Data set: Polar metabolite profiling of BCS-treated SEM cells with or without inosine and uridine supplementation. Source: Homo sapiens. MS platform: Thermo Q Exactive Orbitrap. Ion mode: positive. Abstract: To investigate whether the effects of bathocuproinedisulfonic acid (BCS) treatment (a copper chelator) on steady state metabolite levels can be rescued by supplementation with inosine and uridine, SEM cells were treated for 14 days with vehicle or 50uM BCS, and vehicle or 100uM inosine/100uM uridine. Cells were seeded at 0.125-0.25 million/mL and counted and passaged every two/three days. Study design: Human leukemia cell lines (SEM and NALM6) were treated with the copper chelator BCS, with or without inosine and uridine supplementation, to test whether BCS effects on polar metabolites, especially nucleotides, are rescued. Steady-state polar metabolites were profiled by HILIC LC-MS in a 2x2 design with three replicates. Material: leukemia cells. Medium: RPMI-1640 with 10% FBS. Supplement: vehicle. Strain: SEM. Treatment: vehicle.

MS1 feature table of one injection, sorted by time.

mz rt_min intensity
846.536 1.95 4.7e5
909.585 1.95 3.9e5
794.002 1.97 8.2e5
761.515 1.97 8.0e5
352.160 1.97 7.6e5
647.909 1.97 7.6e5
299.161 1.97 7.2e5
822.634 1.97 7.2e5
90.066 1.97 7.1e5
812.543 1.97 6.6e5
883.608 1.97 6.6e5
702.564 1.97 6.4e5
816.016 1.97 6.4e5
555.354 1.97 6.0e5
789.544 1.97 5.9e5
89.842 1.97 5.7e5
448.319 1.97 5.3e5
801.618 1.97 5.2e5
840.641 1.97 5.1e5
603.534 1.97 5.0e5
862.536 1.97 5.0e5
515.341 1.97 4.9e5
774.483 1.99 8.3e5
856.583 1.99 8.2e5
667.943 1.99 8.0e5
757.554 1.99 7.9e5
818.509 1.99 7.5e5
530.288 1.99 7.0e5
798.597 1.99 7.0e5
661.925 1.99 6.9e5
686.430 1.99 6.8e5
780.588 1.99 6.8e5
87.735 1.99 6.2e5
448.987 1.99 6.2e5
470.332 1.99 6.1e5
642.404 1.99 5.5e5
617.397 1.99 4.9e5
570.420 1.99 4.3e5
605.550 2.01 8.2e5
84.284 2.01 7.5e5
